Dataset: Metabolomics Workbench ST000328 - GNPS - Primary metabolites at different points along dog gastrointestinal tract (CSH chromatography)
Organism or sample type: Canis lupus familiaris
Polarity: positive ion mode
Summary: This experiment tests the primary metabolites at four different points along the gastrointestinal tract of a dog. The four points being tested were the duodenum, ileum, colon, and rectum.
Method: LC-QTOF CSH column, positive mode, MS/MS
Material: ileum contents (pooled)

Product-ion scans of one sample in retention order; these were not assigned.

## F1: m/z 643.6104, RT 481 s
mass/charge	643.6027	239.7986	337.2757	289.1720	382.1593	350.0741	153.9428	468.0890	402.0157	56.0263
Int.	100	23	12	7	6	6	5	5	5	5

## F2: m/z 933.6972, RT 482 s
mass/charge	933.6963	337.0254	607.8239	754.1501	119.0827	821.1241	660.8144	393.3200	609.8350	797.7666
Int.	100	22	14	13	11	9	9	8	8	6

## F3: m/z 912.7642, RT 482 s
mass/charge	877.7252	158.9617	597.5074	362.9307	699.5521	616.1243	511.3885	773.3358	69.0684	889.9431
Int.	100	35	32	24	24	19	18	17	15	15

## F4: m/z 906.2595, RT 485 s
mass/charge	429.0893	355.0694	281.0506	221.0878	906.2595	130.8499	295.1023	888.6505	856.6749	281.1526
Int.	100	50	27	25	17	12	10	10	7	6

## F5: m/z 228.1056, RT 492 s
mass/charge	106.0664	168.0491	178.0694	101.0365	67.0588	84.9664	185.0495	202.0999	106.1166	178.0947
Int.	100	41	15	13	12	11	11	11	8	6

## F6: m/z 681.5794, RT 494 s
mass/charge	681.5790	374.9949	264.1506	396.8831	98.0069	529.3262	657.9111	635.0034	256.7545	434.3928
Int.	100	19	11	10	8	7	6	6	6	6

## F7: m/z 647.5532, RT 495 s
mass/charge	647.5589	423.1870	111.0979	586.6976	630.2775	430.3734	261.3092	344.0599	416.9037	586.8506
Int.	100	7	7	5	5	5	5	4	4	4

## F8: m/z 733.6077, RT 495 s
mass/charge	733.6107	677.5446	155.8677	569.5184	220.1771	187.0710	599.5812	139.9992	652.7495	503.2092
Int.	100	16	6	5	5	4	4	4	4	4

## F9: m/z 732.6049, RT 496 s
mass/charge	732.6085	569.5305	687.3306	47.0553	413.0864	81.0268	172.8494	114.9695	69.0403	213.1061
Int.	100	11	7	6	6	5	4	4	4	4

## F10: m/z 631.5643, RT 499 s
mass/charge	631.5644	177.1121	250.2486	611.9925	470.3654	579.3068	366.7044	295.7474	489.8533	541.3362
Int.	100	29	13	7	5	5	4	3	3	3

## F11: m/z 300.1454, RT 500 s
mass/charge	106.0673	282.1353	93.0587	147.0251	286.9702	88.9106	236.1087	71.0012	229.1703	277.1716
Int.	100	16	14	13	6	5	5	4	3	3

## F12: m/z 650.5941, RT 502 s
mass/charge	264.2669	366.3029	365.2997	282.2807	614.6141	292.3061	211.2141	632.6301	69.0709	82.0631
Int.	100	50	32	30	29	17	13	13	11	10

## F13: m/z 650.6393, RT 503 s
mass/charge	264.2692	292.2997	632.6343	282.2827	369.3897	614.6243	292.3477	95.0791	252.2675	171.1005
Int.	100	35	21	17	11	11	9	7	6	6

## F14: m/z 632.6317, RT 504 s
mass/charge	264.2667	282.2825	292.2979	252.2687	211.2000	614.6293	252.3063
Int.	100	16	14	13	9	3	3

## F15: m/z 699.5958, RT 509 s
mass/charge	104.9980	71.0853	57.0729	699.6000	429.2943	97.1022	99.1179	73.0299	91.0134	83.0877
Int.	100	85	71	65	52	49	39	38	32	31

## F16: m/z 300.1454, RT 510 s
mass/charge	300.1423	106.0614	282.1289	280.7781	284.0914	93.0645	147.0237	264.1331	131.0875	270.0847
Int.	100	77	8	7	7	7	6	6	6	5

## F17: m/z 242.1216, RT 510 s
mass/charge	106.0636	242.1188	119.0420	78.9886	202.1180	157.1594	186.8911	48.9111	150.0270
Int.	100	28	11	9	7	5	5	4	4

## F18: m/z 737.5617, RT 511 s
mass/charge	737.5587	413.2376	73.0761	663.5071	581.0510	515.9653	261.8055	613.3162	698.3677	302.3030
Int.	100	15	8	5	4	4	4	4	3	3

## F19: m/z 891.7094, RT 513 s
mass/charge	891.7001	45.0424	822.0009	158.9597	263.2312	415.6655	466.0092	847.5068	493.3891	373.7273
Int.	100	11	7	6	6	6	5	5	5	4

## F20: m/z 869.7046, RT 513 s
mass/charge	869.6968	575.4923	402.8132	613.4766	241.1932	613.5327	351.2489	313.2789	614.3232	532.0311
Int.	100	43	11	10	9	8	5	5	5	4

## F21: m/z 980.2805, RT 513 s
mass/charge	429.0914	503.1077	355.0682	295.0968	221.0858	980.2771	489.0495	281.0522	503.1931	430.0955
Int.	100	86	64	48	35	30	24	23	18	14

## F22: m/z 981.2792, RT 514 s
mass/charge	281.0496	429.0915	430.0864	282.0521	355.0609	503.1088	981.2785	295.1044	504.0761	221.0892
Int.	100	58	42	37	37	32	29	26	22	18

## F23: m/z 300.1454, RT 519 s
mass/charge	106.0659	89.0572	208.0568	149.1336	93.0564	252.0907	208.0854	89.0910	97.0699	214.1390
Int.	100	61	40	36	30	30	22	16	15	10

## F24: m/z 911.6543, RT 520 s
mass/charge	911.6541	502.8293	737.4877	723.5792	510.8668	857.5679	657.0823	633.4354	732.7369	71.0595
Int.	100	2	2	2	2	1	1	1	1	1

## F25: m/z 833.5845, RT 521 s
mass/charge	833.5881	59.0568	94.0949	122.1619	502.8223	288.9290	363.2429	715.3339	502.9227	281.7144
Int.	100	25	10	9	8	7	6	4	4	4

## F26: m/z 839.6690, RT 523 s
mass/charge	45.0453	430.9099	839.6767	235.2059	821.7075	226.9619	303.1472	566.9028	302.7623	282.2339
Int.	100	39	36	35	31	29	26	17	16	14

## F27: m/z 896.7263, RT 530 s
mass/charge	280.1497	216.9181	556.8672	603.5103	615.4312	535.6405	604.5215	624.8504	587.6440	296.9764
Int.	100	71	56	49	47	43	43	31	28	26

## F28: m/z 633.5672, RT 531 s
mass/charge	131.0646	82.0622	397.2414	498.1058	439.7257	192.1519	226.2320	553.7272	172.1163	442.7541
Int.	100	62	44	39	38	30	29	26	25	23

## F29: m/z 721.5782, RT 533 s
mass/charge	721.5796	397.2732	347.2822	266.8570	477.5722	59.0633	719.6859	239.8215	424.4787	396.4840
Int.	100	73	20	11	7	6	6	5	4	4

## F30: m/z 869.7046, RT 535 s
mass/charge	869.6917	575.4920	860.7710	449.9028	124.8665	421.2657	856.9598	470.0150	270.7730	551.0817
Int.	100	8	4	4	4	4	3	3	3	3

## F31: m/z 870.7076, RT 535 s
mass/charge	870.6973	784.4430	836.8481	288.9205	680.8387	799.3306	252.9753	588.9255	511.0477	832.8943
Int.	100	12	12	12	8	8	6	6	6	6

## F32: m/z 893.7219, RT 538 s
mass/charge	893.7205	884.6638	315.1808	644.5665	138.8248	529.0424	662.3683	501.2652	226.0975	127.1636
Int.	100	14	9	5	4	3	3	3	3	2

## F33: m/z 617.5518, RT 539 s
mass/charge	617.5522	443.4207	342.8570	557.3242	215.1759	340.9914	538.4553	177.1016	283.1320	273.1471
Int.	100	12	11	9	9	6	6	5	4	4

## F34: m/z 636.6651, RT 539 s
mass/charge	636.6573	618.6532	268.3054	368.3947	619.6697	369.3775	419.3462	593.5903	579.3197	104.8787
Int.	100	99	95	84	39	24	20	17	17	17

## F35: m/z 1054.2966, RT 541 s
mass/charge	355.0696	503.1013	1054.2971	429.0911	281.0468	415.0257	221.0814	503.1535	713.5526	282.0579
Int.	100	28	28	26	24	14	14	8	7	5

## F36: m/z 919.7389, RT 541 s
mass/charge	919.7328	637.4877	90.9188	737.8055	293.9370	390.7719	715.8903	520.9864	883.2455	164.0974
Int.	100	10	6	5	5	4	4	3	3	3

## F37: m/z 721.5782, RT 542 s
mass/charge	721.5791	397.2686	59.0599	676.9686	520.0996	535.3928	222.1128	209.2416	688.9910	667.1668
Int.	100	57	40	15	8	8	7	6	6	6

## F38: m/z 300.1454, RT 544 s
mass/charge	300.1424	106.0644	282.1242	258.0933	150.0318	252.0760	254.0965	106.1199	49.9003	253.8344
Int.	100	50	24	12	8	6	5	5	5	4

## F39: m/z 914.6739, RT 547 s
mass/charge	914.6689	615.5032	601.5311	603.5267	771.6062	337.2617	617.4800	277.2007	912.4968	223.8369
Int.	100	8	7	3	3	3	3	2	2	2

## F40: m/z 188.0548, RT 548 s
mass/charge	93.0566	106.0623	188.0571	170.0420	107.0610	128.1019	80.9763	77.8712	106.0924	100.9241
Int.	100	56	41	34	28	15	11	10	9	7

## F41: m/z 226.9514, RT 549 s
mass/charge	106.0626	114.0955	105.0724	182.0519	77.0351	123.0772	114.1293	125.9815	81.0764	223.0896
Int.	100	37	36	35	31	18	13	13	12	12

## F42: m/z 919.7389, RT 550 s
mass/charge	919.7286	263.9297	45.0436	264.0756	118.1521	264.0393	264.1135	257.0896	619.5252	45.0615
Int.	100	65	37	13	9	9	9	9	9	7

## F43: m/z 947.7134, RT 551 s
mass/charge	947.7140	643.4700	918.0606	549.3445	367.3537	645.5438	645.4851	540.8847	337.2818	413.8478
Int.	100	14	12	11	10	9	9	9	9	8

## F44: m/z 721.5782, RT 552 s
mass/charge	721.5767	397.2707	59.0607	353.9651	577.4241	347.3995	347.2993	590.7685	427.4071	43.0489
Int.	100	64	13	9	6	6	6	5	5	5

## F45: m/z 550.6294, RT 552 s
mass/charge	550.6246	299.3091	218.9154	199.1294	290.8674	453.0589	489.6700	465.9915	280.0868	77.9089
Int.	100	28	10	9	5	5	4	4	4	4

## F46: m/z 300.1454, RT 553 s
mass/charge	300.1448	106.0659	93.0561	282.1335	147.0239	133.9508	262.1940	298.0394	282.1767	93.0834
Int.	100	43	24	20	19	15	13	11	10	6

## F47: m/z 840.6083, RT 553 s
mass/charge	840.6050	241.1997	112.8440	726.3780	565.3164	475.4122	226.9804	820.0384	61.9771	285.9121
Int.	100	18	17	13	7	6	6	5	5	5

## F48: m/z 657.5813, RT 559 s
mass/charge	657.5866	407.3793	229.2086	97.0999	204.2531	396.1176	527.9938	194.9698	105.9895	214.9124
Int.	100	13	12	7	6	6	6	5	5	5

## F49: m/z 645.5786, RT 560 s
mass/charge	645.5703	133.0738	141.0070	395.9757	372.1765	85.0655	279.9757	433.0827	388.7670	558.6724
Int.	100	14	13	8	7	7	6	6	5	5

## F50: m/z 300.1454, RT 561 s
mass/charge	106.0630	207.0742	99.0414	83.0827	282.1412	207.1066	228.1022	102.0917	99.0788	93.0523
Int.	100	25	24	19	15	14	13	10	8	7

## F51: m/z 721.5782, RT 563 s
mass/charge	721.5684	397.2764	59.0680	693.9521	75.0755	368.7274	115.0064	230.2761	718.2386	557.1461
Int.	100	33	10	9	9	7	6	5	5	5

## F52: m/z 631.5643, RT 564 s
mass/charge	631.5603	85.0993	89.0657	585.1127	584.1192	64.0463	455.2289	95.8910	459.7347	527.7241
Int.	100	27	10	10	9	6	6	5	5	5

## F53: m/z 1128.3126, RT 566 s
mass/charge	355.0712	429.0846	1128.3173	281.0514	165.0923	962.6234	503.0956	356.0646	469.2560	1046.7554
Int.	100	98	45	33	32	28	25	21	19	15

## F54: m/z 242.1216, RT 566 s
mass/charge	106.0663	108.0748	168.0466	93.0624	178.0720	225.0761	214.0904	106.1205	178.9131
Int.	100	12	12	11	10	7	7	5	5

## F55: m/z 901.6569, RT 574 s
mass/charge	901.6641	622.4727	600.5128	623.6581	301.2095	709.9210	618.4307	899.3453	214.2565	539.3206
Int.	100	5	3	2	2	2	2	2	2	2

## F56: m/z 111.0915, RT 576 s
mass/charge	67.0261	111.0888	81.0423	96.0709	95.0608	67.0592	81.0887	107.9298
Int.	100	86	50	31	29	12	12	12

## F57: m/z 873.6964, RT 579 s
mass/charge	873.6967	839.8934	617.5257	490.7502	624.2743	71.9924	800.3376	785.3361	565.1420	722.4495
Int.	100	16	10	6	6	6	6	5	5	5

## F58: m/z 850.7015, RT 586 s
mass/charge	850.7081	223.0756	81.0745	59.0587	622.4722	292.2520	503.6101	373.1082	831.8260	415.8092
Int.	100	18	15	7	7	6	6	5	5	5

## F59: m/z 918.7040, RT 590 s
mass/charge	918.7061	361.2761	637.4907	665.5042	831.4273	873.8633	445.8357
Int.	100	1	1	1	1	1	1

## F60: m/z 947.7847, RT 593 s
mass/charge	69.0455	625.5162	337.2739	42.0418	676.7836	259.1696	624.5009	600.5053	597.4734	626.5394
Int.	100	26	20	17	14	12	12	11	11	10

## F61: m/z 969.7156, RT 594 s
mass/charge	901.7249	902.7397	963.3467	88.0754	902.1858	361.9525	682.5060	394.4175	512.4652	910.2090
Int.	100	13	7	6	5	5	4	3	3	3

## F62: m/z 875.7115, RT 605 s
mass/charge	875.7146	247.2356	621.4626	219.9438	844.8167	86.0317	821.3073	619.4940	670.9255	307.1043
Int.	100	4	4	3	3	3	3	3	2	2

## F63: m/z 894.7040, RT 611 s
mass/charge	894.7018	323.0951	228.9453	356.9219	892.0676	826.6926	624.5461	884.3671	216.9893	696.3797
Int.	100	2	2	2	2	1	1	1	1	1

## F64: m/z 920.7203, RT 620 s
mass/charge	920.7182	678.6042	792.4804	269.2177	343.7682	907.3956	422.3279	128.1372	811.0493	605.5422
Int.	100	4	2	2	2	2	2	2	2	2

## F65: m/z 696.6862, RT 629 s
mass/charge	423.4212	577.5982	367.3565	381.3683	83.0864	409.3992	97.1017	71.0845	353.3369	85.0656
Int.	100	61	48	47	28	26	20	18	16	15

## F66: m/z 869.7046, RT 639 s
mass/charge	869.7045	483.2116	366.7558	676.5629	442.2903	381.2958	375.3961	378.7984	128.1436	556.6666
Int.	100	5	4	4	4	4	4	3	3	3

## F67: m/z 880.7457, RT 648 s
mass/charge	880.7496	137.1330	380.0450	336.9362	404.9164	377.7150	685.6911	579.5141	228.8404	402.8226
Int.	100	13	7	6	6	5	5	5	4	4

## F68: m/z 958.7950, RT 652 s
mass/charge	958.7906	59.0596	673.5077	159.9772	861.8430	73.0725	619.5089	670.0620	654.5751	187.1352
Int.	100	14	8	6	5	4	4	4	3	3

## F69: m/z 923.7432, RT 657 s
mass/charge	923.7458	855.7288	60.0809	856.7305	207.9390	855.8733	713.8586	226.9718	378.9222	601.4912
Int.	100	23	4	3	3	3	3	3	2	2

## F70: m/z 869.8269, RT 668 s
mass/charge	582.5476	584.5621	583.5594	109.0980	85.0990	582.7046	865.7601	97.1051
Int.	100	19	8	5	4	4	3	3

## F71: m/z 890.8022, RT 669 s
mass/charge	591.5330	589.5227	603.5374	577.5403	45.0460	617.5573	593.5440	618.5571	265.2323	496.4129
Int.	100	59	46	17	14	12	10	9	9	9

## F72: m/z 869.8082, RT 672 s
mass/charge	582.5466	584.5628	577.5103	583.1205	204.1201	90.0930	783.0671	583.4699	605.5594	449.7500
Int.	100	35	9	9	7	7	5	4	4	4

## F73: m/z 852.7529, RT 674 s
mass/charge	579.5331	551.5047	552.5089	83.0813	748.7642	607.5593
Int.	100	33	11	4	4	3

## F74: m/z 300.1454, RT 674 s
mass/charge	300.1448	106.0616	282.1354	93.0583	184.0462	236.0938	92.0565	109.0794	106.1472	274.0627
Int.	100	68	52	23	19	18	11	10	9	7

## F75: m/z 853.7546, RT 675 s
mass/charge	579.5300	580.5383	551.5098	552.5001	123.1092	607.5835	56.0571	579.7343	310.2843	581.5347
Int.	100	39	28	19	7	6	6	6	5	5

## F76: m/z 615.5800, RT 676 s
mass/charge	615.5825	79.8974	367.7447	226.9842	561.2278	216.9217	484.9773	320.8650	223.2353	462.3033
Int.	100	3	2	2	2	2	1	1	1	1

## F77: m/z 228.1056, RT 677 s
mass/charge	106.0665	186.0522	57.0707	168.0432	223.9050	188.9822	228.1071	140.0278	106.1434	177.1655
Int.	100	25	22	10	7	5	5	4	4	4

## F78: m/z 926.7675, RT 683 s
mass/charge	926.7641	858.7612	59.0628	226.9426	850.3627	59.0842	909.6412	557.7234	441.4317	675.9941
Int.	100	10	7	3	3	3	3	3	2	2

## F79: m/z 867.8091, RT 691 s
mass/charge	565.5172	566.5247	594.5557	579.5325	580.5365	593.5541	608.5576	69.0726	97.1003	71.0821
Int.	100	79	62	43	42	33	23	15	11	10

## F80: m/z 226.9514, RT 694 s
mass/charge	51.0237	90.9775	165.0996	182.9047	155.9306	200.8442	46.0268	82.9512	220.1814	51.0564
Int.	100	71	21	20	18	18	14	13	13	13

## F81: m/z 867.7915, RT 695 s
mass/charge	579.5344	309.3105	565.5350	593.5648	60.0846	594.5585	83.0891	100.9216	526.8411	607.6317
Int.	100	64	33	33	29	29	29	23	18	18

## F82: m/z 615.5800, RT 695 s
mass/charge	615.5851	562.5345	216.9257	302.1098	158.9511	258.9188	177.1044	562.6224	299.2643	321.2978
Int.	100	7	6	3	3	2	2	2	2	2

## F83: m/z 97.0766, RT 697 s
mass/charge	56.0503	42.0373	42.0520
Int.	100	30	13

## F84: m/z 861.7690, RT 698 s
mass/charge	861.7708	600.5149	560.2225	299.1450	629.0061	479.4553	181.1262	843.4454	630.2051	461.6631
Int.	100	9	5	4	4	4	3	3	3	3

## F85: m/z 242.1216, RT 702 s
mass/charge	106.0634	214.0909	137.0989	76.9192	117.0455	186.0970	186.0583	219.7732	191.2024
Int.	100	24	11	7	7	5	5	5	3

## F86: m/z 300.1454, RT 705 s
mass/charge	300.1440	106.0664	45.0360	109.9746	282.1387	45.0513	149.0681	106.1203	149.0439	148.0841
Int.	100	75	16	8	7	6	6	6	5	5

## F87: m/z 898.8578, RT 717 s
mass/charge	577.5962	625.5931	287.2281	597.5580	85.1006	601.5239	145.0993	487.3720	541.4780	578.5930
Int.	100	42	14	11	9	9	8	7	7	6

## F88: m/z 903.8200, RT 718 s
mass/charge	903.8165	631.7827	341.2975	605.5411	832.4461	407.6713	128.1540	632.5768	677.6376	599.3978
Int.	100	10	8	5	5	5	4	3	3	3

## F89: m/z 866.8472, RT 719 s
mass/charge	593.5839	565.5540	579.5340	71.0850	594.5912	566.5587	59.0637	375.7571	267.2493	798.5586
Int.	100	93	23	10	8	7	5	5	4	3

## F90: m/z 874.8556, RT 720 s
mass/charge	601.5860	577.5860	577.5013	109.0932	573.5468	603.6105	517.4901	111.1164	265.3032	615.6208
Int.	100	57	17	14	14	11	7	7	6	6

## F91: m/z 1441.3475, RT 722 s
mass/charge	731.6713	732.6653	730.6612	718.6694	734.1954	732.7743	717.6390	151.8587	731.8491	1021.0992
Int.	100	77	28	8	8	8	7	6	6	6

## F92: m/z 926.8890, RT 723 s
mass/charge	605.6212	597.5654	111.1154	305.2420	287.2400	583.5460	625.5906	95.0825	69.0684	612.5892
Int.	100	22	19	18	18	16	14	13	9	9

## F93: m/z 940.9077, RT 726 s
mass/charge	619.6412	597.5653	888.2204	923.8840	639.5796	654.9536	207.2017	525.4739	619.9173	571.4934
Int.	100	30	18	16	13	12	12	12	10	10

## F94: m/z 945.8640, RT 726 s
mass/charge	945.8719	60.0835	377.3333	90.9727	587.5707	661.6138	600.5988	242.9985	374.1388	287.9267
Int.	100	30	28	20	15	15	9	8	8	7

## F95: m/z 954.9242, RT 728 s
mass/charge	633.6634	611.5829	937.9044	625.5884	611.5026	287.2351	937.9621	187.1424	597.5311	636.8690
Int.	100	49	27	25	24	21	17	14	13	12

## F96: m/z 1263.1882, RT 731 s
mass/charge	137.1330	135.1104	109.0948	1110.2156	99.0765	57.0725	1016.1539	201.1701	149.1252	1122.9344
Int.	100	65	43	37	33	31	30	27	27	27

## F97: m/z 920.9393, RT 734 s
mass/charge	619.6262	577.5862	647.6740	57.0698	675.6977	563.5760	97.0970	424.4225	397.4077	423.4144
Int.	100	95	50	46	39	39	37	29	28	27

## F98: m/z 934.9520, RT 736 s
mass/charge	113.1296	661.6965	633.6577	536.8055	656.6435	563.5920	628.3871	111.1157	591.5921	647.6706
Int.	100	96	69	53	47	44	44	39	31	30

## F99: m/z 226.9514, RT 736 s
mass/charge	97.9759	181.0843	186.0603	121.0786	153.8792	41.0116	194.0005	158.9870	123.1029	110.9828
Int.	100	45	35	26	17	17	15	12	12	12

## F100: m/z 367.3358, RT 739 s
mass/charge	147.1143	97.1040	133.1040	95.0811	69.9211	296.2866	159.9801	142.1139	133.1442	323.9595
Int.	100	90	67	57	25	23	20	15	15	14
